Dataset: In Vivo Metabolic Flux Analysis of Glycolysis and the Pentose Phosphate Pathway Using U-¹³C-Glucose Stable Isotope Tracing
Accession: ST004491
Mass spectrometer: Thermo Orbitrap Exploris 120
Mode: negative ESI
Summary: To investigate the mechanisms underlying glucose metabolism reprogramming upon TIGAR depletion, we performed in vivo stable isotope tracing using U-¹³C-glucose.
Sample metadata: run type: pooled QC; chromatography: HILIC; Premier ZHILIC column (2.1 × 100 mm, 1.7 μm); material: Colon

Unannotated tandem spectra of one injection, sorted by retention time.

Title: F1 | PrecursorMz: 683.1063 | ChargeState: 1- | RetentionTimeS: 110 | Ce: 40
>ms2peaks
55.9645;2
59.0140;2
75.9637;2
135.0312;21
201.0261;3
201.0714;32
202.0788;100
203.0872;87
219.0817;2
267.0731;15
319.2234;2
377.0715;5
557.1326;10
595.0778;4
END

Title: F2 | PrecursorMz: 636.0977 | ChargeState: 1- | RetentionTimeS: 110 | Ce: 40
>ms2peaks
61.9884;4
135.0318;5
201.0714;33
202.0585;3
202.0788;98
202.1147;2
203.0870;100
235.9735;17
256.8430;2
267.0744;3
623.5779;2
636.1044;8
END

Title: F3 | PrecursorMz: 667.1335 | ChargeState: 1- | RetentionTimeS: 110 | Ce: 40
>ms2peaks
135.0314;13
175.0115;2
201.0264;3
201.0717;32
202.0788;100
203.0871;92
219.0806;2
220.8785;2
267.0730;12
315.0227;3
333.0327;3
377.0762;3
557.1324;4
579.1077;4
END

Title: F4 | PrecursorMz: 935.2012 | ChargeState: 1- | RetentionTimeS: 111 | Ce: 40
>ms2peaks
131.0052;2
135.0313;4
201.0260;4
201.0716;31
202.0426;2
202.0788;98
203.0521;2
203.0866;100
219.0799;2
271.1318;2
315.0235;3
494.5306;2
579.1040;5
END

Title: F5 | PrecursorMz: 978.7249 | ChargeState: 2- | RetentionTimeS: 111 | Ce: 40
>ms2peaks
99.6237;2
135.0317;8
176.2003;2
184.9328;2
201.0247;2
201.0716;34
202.0286;2
202.0788;100
202.1031;4
202.9787;2
203.0871;96
240.9206;2
267.0737;6
582.9889;2
END

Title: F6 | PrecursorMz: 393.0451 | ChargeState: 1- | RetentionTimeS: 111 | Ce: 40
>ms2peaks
54.9418;2
69.9665;2
91.9333;2
135.0314;45
201.0256;3
201.0716;37
202.0288;3
202.0788;98
203.0869;100
267.0739;36
337.3751;2
END

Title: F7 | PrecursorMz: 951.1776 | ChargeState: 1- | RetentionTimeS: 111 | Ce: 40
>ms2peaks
65.9936;2
109.0104;2
179.1467;2
201.0255;2
201.0716;30
202.0536;2
202.0788;97
202.1032;4
203.0871;100
219.0818;2
245.0184;2
267.0739;3
330.9976;3
595.0826;4
END

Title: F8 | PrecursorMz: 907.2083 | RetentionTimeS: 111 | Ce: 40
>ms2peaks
135.0314;2
201.0249;3
201.0714;33
201.0927;2
202.0788;94
203.0523;2
203.0869;100
310.1777;2
482.0181;2
539.3413;2
579.1075;4
END

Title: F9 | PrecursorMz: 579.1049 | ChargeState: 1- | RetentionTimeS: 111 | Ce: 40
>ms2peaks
131.9073;2
135.0321;2
175.0117;2
198.7774;2
201.0232;3
201.0713;31
202.0788;100
203.0531;2
203.0869;97
315.0245;3
333.0309;2
579.1063;3
END

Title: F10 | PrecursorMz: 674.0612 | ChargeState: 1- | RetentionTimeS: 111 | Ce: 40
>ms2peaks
135.0317;8
201.0722;23
202.0788;100
203.0871;100
204.2404;3
267.0750;14
523.0734;3
523.1686;3
END

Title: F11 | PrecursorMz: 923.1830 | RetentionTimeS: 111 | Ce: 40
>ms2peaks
201.0287;4
201.0713;35
202.0788;100
203.0521;3
203.0869;93
716.1293;3
767.7628;3
END

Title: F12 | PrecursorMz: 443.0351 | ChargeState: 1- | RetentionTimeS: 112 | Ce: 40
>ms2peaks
135.0314;22
201.0246;3
201.0715;30
202.0788;100
202.1025;5
203.0516;3
203.0870;93
267.0738;17
383.0120;5
END

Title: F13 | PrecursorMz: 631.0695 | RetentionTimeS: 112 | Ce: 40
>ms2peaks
84.9916;2
115.8914;3
135.0320;9
138.9015;3
201.0252;5
201.0716;32
202.0788;100
203.0867;94
267.0744;5
309.3651;3
END

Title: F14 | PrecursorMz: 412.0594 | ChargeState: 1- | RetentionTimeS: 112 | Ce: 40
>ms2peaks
61.9884;14
100.0512;3
135.0312;8
184.0788;3
189.9957;3
201.0264;5
201.0713;40
202.0788;100
203.0870;97
203.1670;3
219.9969;4
352.0388;7
END

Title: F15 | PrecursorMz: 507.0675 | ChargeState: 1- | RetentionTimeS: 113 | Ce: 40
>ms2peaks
135.0320;5
201.0256;7
201.0714;34
202.0788;100
203.0869;99
471.5267;3
END

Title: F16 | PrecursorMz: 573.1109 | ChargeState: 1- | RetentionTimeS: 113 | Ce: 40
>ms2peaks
51.9350;3
102.0638;3
135.0314;5
201.0272;5
201.0718;34
202.0788;92
203.0869;100
228.9924;2
267.0731;4
END

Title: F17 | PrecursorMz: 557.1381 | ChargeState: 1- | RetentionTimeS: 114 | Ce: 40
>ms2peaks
155.8123;3
201.0265;5
201.0716;36
202.0788;100
203.0872;91
END

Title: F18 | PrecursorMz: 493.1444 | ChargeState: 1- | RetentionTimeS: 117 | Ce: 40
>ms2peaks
147.0452;5
164.0720;13
176.2237;2
201.0257;5
201.0713;30
202.0788;100
202.9777;3
203.0871;93
222.2603;2
306.0841;4
411.1404;11
END

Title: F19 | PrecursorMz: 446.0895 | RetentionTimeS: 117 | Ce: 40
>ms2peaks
85.9448;5
164.0721;2
201.0270;2
201.0715;32
202.0788;97
202.9774;2
203.0533;2
203.0869;100
249.0082;2
386.0649;2
404.0789;2
END

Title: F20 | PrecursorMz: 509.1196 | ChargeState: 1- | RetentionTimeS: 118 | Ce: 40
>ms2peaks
72.0095;2
147.0452;5
164.0719;7
201.0270;5
201.0718;27
202.0788;100
203.0870;99
219.0824;3
298.9042;2
411.1429;6
427.1248;3
END

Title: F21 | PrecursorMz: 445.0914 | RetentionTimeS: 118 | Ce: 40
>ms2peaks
201.0266;5
201.0714;33
202.0788;100
203.0871;89
END

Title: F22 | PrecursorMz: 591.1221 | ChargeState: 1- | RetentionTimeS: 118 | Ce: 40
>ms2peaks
147.0458;2
164.0726;4
174.8000;2
184.2235;2
201.0255;5
201.0713;31
202.0286;2
202.0536;3
202.0788;100
203.0870;96
411.1411;2
524.2170;2
END

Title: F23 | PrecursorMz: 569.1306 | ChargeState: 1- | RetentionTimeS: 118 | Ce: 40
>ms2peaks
77.1057;2
164.0708;3
180.1880;2
201.0262;4
201.0716;32
202.0273;2
202.0788;100
202.9795;2
203.0870;95
END

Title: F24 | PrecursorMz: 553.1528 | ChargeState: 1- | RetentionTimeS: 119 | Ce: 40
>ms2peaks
74.9512;2
147.0450;2
162.1532;2
164.0723;5
201.0259;6
201.0713;29
202.0581;2
202.0788;100
202.9777;2
203.0229;2
203.0868;96
300.9833;1
306.0884;2
411.1413;4
END

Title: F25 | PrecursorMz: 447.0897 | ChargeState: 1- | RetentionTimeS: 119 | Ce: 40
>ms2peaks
69.9439;1
85.9446;2
201.0264;3
201.0716;31
202.0788;100
203.0527;2
203.0868;92
219.0824;3
END

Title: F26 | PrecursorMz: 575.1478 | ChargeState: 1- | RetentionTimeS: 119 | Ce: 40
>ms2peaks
67.0980;2
118.8350;2
164.0726;3
201.0259;4
201.0719;34
202.0788;100
203.0871;94
306.0860;2
411.1397;3
END

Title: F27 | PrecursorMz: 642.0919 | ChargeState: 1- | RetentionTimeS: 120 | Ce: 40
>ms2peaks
117.0737;3
201.0262;5
201.0714;42
202.0788;100
203.0867;100
251.2922;2
626.7466;2
END

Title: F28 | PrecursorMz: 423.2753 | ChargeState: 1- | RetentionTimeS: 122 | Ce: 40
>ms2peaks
103.8769;2
201.0256;4
201.0716;35
202.0788;99
203.0868;100
247.2703;2
423.2743;8
END

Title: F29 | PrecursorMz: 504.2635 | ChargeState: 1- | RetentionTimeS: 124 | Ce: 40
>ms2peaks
87.1053;2
146.9640;2
189.2409;2
201.0262;3
201.0717;32
202.0538;3
202.0576;2
202.0788;97
203.0224;2
203.0871;100
504.2668;5
END

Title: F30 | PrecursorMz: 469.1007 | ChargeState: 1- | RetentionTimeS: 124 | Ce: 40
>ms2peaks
112.9884;5
201.0268;4
201.0714;31
202.0788;100
203.0870;93
220.1998;3
469.1049;4
END

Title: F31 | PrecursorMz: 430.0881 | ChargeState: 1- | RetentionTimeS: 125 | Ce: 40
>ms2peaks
59.0140;2
130.0875;7
141.8644;2
201.0258;5
201.0711;35
202.0788;96
202.1028;5
203.0869;100
288.0769;5
403.0527;2
END

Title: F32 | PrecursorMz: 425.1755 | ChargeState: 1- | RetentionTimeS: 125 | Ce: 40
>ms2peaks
59.0136;2
70.9679;2
130.0875;14
159.9776;2
201.0260;4
201.0719;34
202.0277;2
202.0536;2
202.0788;100
202.1031;4
203.0870;91
272.0995;6
342.1452;2
343.1714;10
END

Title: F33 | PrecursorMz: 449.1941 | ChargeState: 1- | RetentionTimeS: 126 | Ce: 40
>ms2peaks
61.9884;3
73.0641;2
128.0710;3
130.0871;13
187.0056;4
189.0209;14
201.0260;6
201.0714;35
202.0788;99
203.0869;100
207.0318;4
318.1029;5
336.1102;22
449.1949;8
END

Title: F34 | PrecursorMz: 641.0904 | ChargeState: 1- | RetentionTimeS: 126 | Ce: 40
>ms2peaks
201.0256;4
201.0714;33
202.0534;3
202.0788;100
203.0869;98
472.1291;2
606.9224;2
END

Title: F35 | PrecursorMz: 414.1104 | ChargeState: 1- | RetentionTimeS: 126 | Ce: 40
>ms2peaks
59.0138;4
130.0873;30
201.0244;5
201.0714;37
202.0788;99
202.9795;3
203.0524;2
203.0869;100
219.0821;3
272.1000;6
339.7683;2
END

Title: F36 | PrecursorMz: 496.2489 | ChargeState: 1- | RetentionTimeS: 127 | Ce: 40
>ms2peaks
62.9020;3
67.1004;3
130.0876;10
201.0719;32
202.0788;99
203.0865;100
236.8984;3
266.8687;3
269.3185;3
324.9919;3
343.1739;10
414.2466;10
END

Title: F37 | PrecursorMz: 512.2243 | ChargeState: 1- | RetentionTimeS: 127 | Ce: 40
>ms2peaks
130.0879;9
201.0266;7
201.0711;29
202.0788;98
203.0869;100
241.2868;3
343.1726;3
END

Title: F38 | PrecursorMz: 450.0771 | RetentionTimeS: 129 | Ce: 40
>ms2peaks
71.0749;3
71.0826;3
184.8045;3
201.0714;36
202.0788;100
203.0270;3
203.0515;4
203.0870;90
252.9738;4
390.0590;7
END

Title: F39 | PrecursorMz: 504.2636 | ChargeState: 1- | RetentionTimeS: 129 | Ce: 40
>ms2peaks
201.0259;5
201.0717;30
202.0788;100
203.0868;99
224.0085;2
504.2614;3
END

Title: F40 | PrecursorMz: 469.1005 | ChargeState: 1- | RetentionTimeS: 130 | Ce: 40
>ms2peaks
88.1024;2
112.9884;2
121.0271;2
143.0164;2
145.0148;3
149.8223;2
201.0263;6
201.0716;34
202.0788;100
203.0871;91
END

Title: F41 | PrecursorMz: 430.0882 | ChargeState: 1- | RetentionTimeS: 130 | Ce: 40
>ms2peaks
130.0876;5
201.0258;5
201.0714;32
202.0788;100
202.9786;2
203.0511;2
203.0868;95
203.1073;1
288.0765;4
END

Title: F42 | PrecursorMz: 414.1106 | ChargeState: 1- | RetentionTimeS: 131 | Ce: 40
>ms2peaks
59.0140;3
116.1039;2
130.0883;5
201.0266;6
201.0720;31
202.0281;2
202.0788;100
203.0870;90
235.0098;2
272.0999;3
404.1737;2
END

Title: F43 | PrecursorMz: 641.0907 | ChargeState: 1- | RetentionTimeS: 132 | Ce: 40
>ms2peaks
201.0257;6
201.0714;35
202.0287;2
202.0788;94
203.0522;2
203.0870;100
575.6052;2
END

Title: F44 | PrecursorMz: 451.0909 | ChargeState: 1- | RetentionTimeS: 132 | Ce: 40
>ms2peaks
145.0143;2
201.0260;7
201.0714;38
202.0788;92
203.0868;100
242.7609;2
305.9972;2
349.0476;2
372.2072;2
451.0925;3
END

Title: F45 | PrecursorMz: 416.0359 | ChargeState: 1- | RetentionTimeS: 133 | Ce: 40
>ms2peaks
132.9813;5
201.0263;6
201.0715;33
202.0788;100
203.0869;98
214.0021;2
247.9274;2
274.0258;4
292.3462;2
391.7494;2
END

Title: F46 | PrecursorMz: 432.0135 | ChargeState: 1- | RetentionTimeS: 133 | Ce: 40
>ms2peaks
51.0438;2
154.1264;2
186.8364;2
201.0262;6
201.0714;34
202.0788;100
203.0866;98
229.9808;3
END

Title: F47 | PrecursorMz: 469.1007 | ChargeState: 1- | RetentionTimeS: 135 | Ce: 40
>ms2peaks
50.0592;2
82.9473;2
201.0264;5
201.0714;33
202.0788;100
203.0868;98
END

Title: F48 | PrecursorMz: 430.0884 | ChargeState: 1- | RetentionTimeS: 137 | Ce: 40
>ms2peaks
59.0140;2
61.9885;3
84.0789;2
101.8814;2
130.0878;7
186.1425;2
201.0257;4
201.0719;30
202.0788;88
202.9769;2
203.0869;100
217.0028;3
225.9622;2
288.0786;7
END

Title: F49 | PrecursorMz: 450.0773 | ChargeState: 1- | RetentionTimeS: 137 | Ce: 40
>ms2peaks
201.0260;7
201.0722;27
202.0275;2
202.0788;100
203.0865;98
314.7178;2
390.0549;5
408.0680;5
END

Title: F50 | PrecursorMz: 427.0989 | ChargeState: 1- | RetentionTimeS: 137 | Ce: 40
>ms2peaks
130.0873;2
139.0886;2
201.0264;4
201.0714;25
202.0788;98
202.1030;4
203.0505;4
203.0869;100
219.0806;2
255.1963;2
285.0761;4
345.0961;3
END

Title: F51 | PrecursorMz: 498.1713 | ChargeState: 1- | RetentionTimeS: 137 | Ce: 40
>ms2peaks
59.0140;4
65.0665;3
130.0875;5
201.0260;9
201.0714;36
202.0272;4
202.0587;2
202.0788;96
203.0869;100
303.0857;4
356.1496;3
416.1675;7
438.1509;4
END

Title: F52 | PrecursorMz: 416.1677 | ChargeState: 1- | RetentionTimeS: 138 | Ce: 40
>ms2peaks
61.9883;3
68.9661;2
130.0872;4
201.0249;4
201.0716;33
202.0788;87
203.0522;3
203.0868;100
275.0737;4
309.8853;3
357.1501;5
END

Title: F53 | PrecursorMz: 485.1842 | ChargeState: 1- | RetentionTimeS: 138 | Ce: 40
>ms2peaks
59.0138;4
130.0877;12
201.0262;10
201.0713;36
202.0788;100
203.0249;3
203.0870;100
244.1520;3
272.0987;7
302.9723;3
343.1722;11
474.8487;3
END

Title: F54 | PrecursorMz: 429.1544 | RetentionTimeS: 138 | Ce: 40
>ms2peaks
61.0189;2
107.9567;3
201.0712;27
202.0788;92
203.0866;100
219.0797;3
225.0668;4
249.1256;3
END

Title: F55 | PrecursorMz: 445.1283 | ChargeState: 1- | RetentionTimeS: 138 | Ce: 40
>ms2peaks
116.9665;3
201.0261;5
201.0714;25
202.0788;96
203.0336;4
203.0863;100
214.8316;3
241.0394;3
407.9649;3
431.3636;3
END

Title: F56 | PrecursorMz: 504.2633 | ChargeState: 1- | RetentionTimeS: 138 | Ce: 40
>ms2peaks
113.0618;4
201.0282;4
201.0719;32
202.0788;86
203.0868;100
504.2642;6
END

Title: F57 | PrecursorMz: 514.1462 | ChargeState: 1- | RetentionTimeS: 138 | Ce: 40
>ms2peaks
201.0707;28
202.0558;6
202.0788;98
203.0865;100
237.1800;3
249.3093;3
285.1893;3
END

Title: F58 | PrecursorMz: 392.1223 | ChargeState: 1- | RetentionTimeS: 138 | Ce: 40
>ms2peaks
87.0090;6
143.1071;3
201.0266;6
201.0714;34
202.0788;100
203.0870;88
392.1259;6
END

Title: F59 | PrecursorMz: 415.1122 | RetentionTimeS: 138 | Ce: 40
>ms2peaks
59.0142;3
97.8752;3
104.0987;3
129.1646;3
130.0875;8
201.0257;6
201.0716;34
202.0788;99
203.0868;100
272.0999;3
273.1009;6
END

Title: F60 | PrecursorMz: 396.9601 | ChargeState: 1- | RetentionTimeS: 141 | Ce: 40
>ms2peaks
97.0044;4
145.8390;2
157.0372;3
201.0262;4
201.0712;33
202.0285;2
202.0788;100
203.0514;2
203.0867;94
254.9493;4
372.4134;2
END

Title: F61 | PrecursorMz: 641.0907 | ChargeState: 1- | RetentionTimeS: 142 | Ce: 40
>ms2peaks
201.0255;8
201.0716;34
202.0788;100
203.0517;3
203.0868;96
END

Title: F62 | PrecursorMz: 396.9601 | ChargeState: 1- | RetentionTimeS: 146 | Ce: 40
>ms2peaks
201.0250;9
201.0716;34
202.0275;3
202.0580;2
202.0788;100
202.9779;3
203.0870;92
231.9445;2
254.9470;4
354.9522;4
END

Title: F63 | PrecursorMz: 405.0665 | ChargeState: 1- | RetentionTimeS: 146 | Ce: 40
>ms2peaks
85.0294;9
111.0091;4
155.0157;4
160.8088;2
163.0243;2
201.0265;8
201.0714;34
202.0287;2
202.0788;100
203.0867;93
326.0861;2
END

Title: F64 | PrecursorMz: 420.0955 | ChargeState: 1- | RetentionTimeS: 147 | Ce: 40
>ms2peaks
85.0104;5
145.0313;3
201.0257;10
201.0718;35
202.0290;4
202.0788;92
202.1030;4
202.9786;2
203.0254;2
203.0869;100
216.9646;2
250.0547;2
END

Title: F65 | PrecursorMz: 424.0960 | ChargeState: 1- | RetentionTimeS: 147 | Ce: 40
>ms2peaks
72.0693;2
115.1500;2
133.0159;5
150.0423;23
175.0813;2
190.0222;5
201.0258;8
201.0711;32
202.0282;3
202.0788;100
203.0868;98
232.0328;8
282.0857;4
364.0750;19
END

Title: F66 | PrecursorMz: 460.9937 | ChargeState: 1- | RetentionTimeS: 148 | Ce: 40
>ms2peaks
71.0152;2
201.0259;8
201.0718;34
202.0788;97
203.0872;100
248.1830;2
418.9834;4
END

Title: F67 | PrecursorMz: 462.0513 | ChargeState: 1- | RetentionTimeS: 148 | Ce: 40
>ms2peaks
150.0425;2
201.0260;8
201.0719;29
202.0267;4
202.0788;98
202.1030;4
203.0870;100
232.0332;4
352.9285;2
364.0794;2
395.9848;3
END

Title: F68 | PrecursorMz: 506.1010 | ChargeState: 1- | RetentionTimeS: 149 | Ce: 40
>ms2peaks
65.9661;2
201.0264;7
201.0717;32
202.0788;100
202.1028;5
203.0869;88
246.0059;2
253.7584;2
267.8398;2
316.7802;2
364.0754;6
END

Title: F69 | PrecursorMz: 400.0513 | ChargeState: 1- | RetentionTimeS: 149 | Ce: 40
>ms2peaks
55.8938;2
107.9582;2
150.0422;2
201.0259;7
201.0713;34
202.0280;3
202.0788;90
202.1030;3
203.0525;2
203.0870;100
219.0837;2
340.0337;2
END

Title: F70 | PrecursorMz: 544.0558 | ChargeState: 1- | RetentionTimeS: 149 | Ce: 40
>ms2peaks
66.0219;2
201.0262;9
201.0720;34
202.0788;99
202.9780;3
203.0869;100
344.3804;2
END

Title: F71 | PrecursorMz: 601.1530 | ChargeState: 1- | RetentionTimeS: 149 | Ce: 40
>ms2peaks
150.0428;2
201.0259;8
201.0718;30
202.0577;2
202.0788;100
202.1031;4
203.0529;3
203.0869;99
282.0852;2
END

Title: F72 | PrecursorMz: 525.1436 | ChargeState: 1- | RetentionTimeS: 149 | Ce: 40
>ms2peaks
59.0142;3
91.8980;2
150.0418;4
152.0022;3
201.0262;9
201.0713;31
202.0279;3
202.0788;94
203.0865;100
232.0314;2
465.1199;2
END

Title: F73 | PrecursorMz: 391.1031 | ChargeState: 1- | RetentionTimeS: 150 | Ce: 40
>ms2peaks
106.9738;3
128.0357;11
148.0433;3
168.0161;5
181.8129;3
201.0269;4
201.0712;45
202.0788;100
203.0231;3
203.0528;3
203.0868;98
210.0261;8
299.0560;21
391.1030;10
END

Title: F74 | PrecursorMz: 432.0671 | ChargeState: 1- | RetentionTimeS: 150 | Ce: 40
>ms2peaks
148.0435;8
189.0968;3
201.0261;7
201.0714;27
202.0788;100
203.0870;94
290.0565;15
END

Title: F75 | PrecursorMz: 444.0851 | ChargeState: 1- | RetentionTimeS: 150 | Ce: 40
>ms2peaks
63.0401;3
94.0253;3
128.0357;5
201.0260;9
201.0717;31
202.0788;100
203.0224;4
203.0870;93
210.0270;4
302.0735;6
327.9678;3
END

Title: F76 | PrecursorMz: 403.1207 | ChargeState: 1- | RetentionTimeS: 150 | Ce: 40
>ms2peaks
84.0888;3
92.1280;3
126.0127;3
128.0355;9
168.0155;3
201.0258;9
201.0721;34
202.0788;100
203.0871;79
210.0261;5
239.7853;3
279.0481;7
END

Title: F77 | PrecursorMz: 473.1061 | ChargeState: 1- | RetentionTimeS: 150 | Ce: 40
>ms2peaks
152.0024;5
201.0259;8
201.0711;33
202.0788;100
203.0868;96
299.0575;4
391.1043;9
END

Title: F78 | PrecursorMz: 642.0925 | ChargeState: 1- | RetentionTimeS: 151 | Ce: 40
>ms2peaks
58.0068;3
74.9636;3
201.0257;6
201.0718;29
202.0290;4
202.0788;100
203.0871;96
END

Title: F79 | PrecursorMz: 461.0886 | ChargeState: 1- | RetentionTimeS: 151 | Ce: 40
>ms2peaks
148.0436;3
186.2355;3
201.0254;6
201.0711;31
202.0278;3
202.0788;88
202.1028;5
203.0868;100
379.0849;9
433.7922;3
END

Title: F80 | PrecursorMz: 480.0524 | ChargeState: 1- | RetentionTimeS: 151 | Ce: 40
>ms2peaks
201.0264;8
201.0714;32
202.0788;100
203.0873;92
303.9850;3
327.9822;4
388.0019;5
449.7397;3
END

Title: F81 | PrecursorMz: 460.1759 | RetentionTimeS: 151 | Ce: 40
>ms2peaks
59.0137;3
128.0359;4
201.0248;6
201.0721;29
202.0788;100
202.1030;6
203.0514;3
203.0872;95
318.0505;3
325.1829;3
385.2245;3
END

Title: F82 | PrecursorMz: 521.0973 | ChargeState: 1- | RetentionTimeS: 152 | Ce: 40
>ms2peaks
54.8990;3
148.0448;4
168.9657;3
201.0257;9
201.0711;36
202.0788;98
203.0869;100
379.0843;8
END

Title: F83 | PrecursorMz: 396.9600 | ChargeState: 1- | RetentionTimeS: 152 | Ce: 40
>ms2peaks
59.0140;2
126.8708;2
201.0258;13
201.0715;29
202.0272;4
202.0788;92
203.0872;100
254.9500;2
354.9493;3
END

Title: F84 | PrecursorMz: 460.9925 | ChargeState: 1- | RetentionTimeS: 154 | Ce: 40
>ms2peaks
140.1323;2
201.0257;9
201.0716;30
202.0284;3
202.0535;3
202.0788;100
203.0261;2
203.0870;100
252.9740;3
END

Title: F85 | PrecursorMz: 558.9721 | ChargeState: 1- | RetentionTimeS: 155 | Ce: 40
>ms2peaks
201.0255;7
201.0712;36
202.0788;100
203.0872;100
460.9946;2
499.8680;2
END

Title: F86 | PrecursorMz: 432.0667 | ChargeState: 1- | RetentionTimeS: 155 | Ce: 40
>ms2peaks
84.9482;3
99.0943;3
201.0259;6
201.0712;32
202.0788;99
203.0871;100
290.0551;6
END

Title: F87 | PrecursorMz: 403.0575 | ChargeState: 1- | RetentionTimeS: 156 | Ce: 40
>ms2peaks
129.0043;23
199.0100;20
201.0253;60
201.0719;35
202.0788;100
203.0872;91
205.0055;5
241.0067;7
259.0164;17
277.0276;19
291.0576;24
313.0304;11
331.0392;17
349.0480;32
END

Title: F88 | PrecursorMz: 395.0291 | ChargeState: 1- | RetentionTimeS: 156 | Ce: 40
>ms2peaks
129.0051;4
130.1613;3
201.0242;7
201.0718;32
202.0557;7
202.0788;94
203.0867;100
219.0794;3
255.0154;3
END

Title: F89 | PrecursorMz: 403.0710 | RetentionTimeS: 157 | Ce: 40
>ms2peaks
129.0047;28
199.0096;22
201.0251;62
201.0725;27
202.0788;100
203.0872;85
205.0062;5
241.0066;9
259.0149;16
277.0267;21
291.0575;29
313.0308;11
331.0373;22
349.0479;35
END

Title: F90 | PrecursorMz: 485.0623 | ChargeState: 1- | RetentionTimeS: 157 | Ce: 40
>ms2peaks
129.0053;3
186.9892;3
199.0114;3
201.0259;5
201.0719;32
202.0536;3
202.0788;100
203.0869;90
241.0048;7
283.0178;4
335.0081;4
349.0501;3
END

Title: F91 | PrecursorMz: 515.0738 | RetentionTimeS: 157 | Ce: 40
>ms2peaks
78.9593;5
134.0475;3
201.0232;4
201.0719;35
202.0788;98
203.0868;100
241.0061;7
259.0169;5
313.0268;5
349.0482;8
372.4395;4
425.0422;4
END
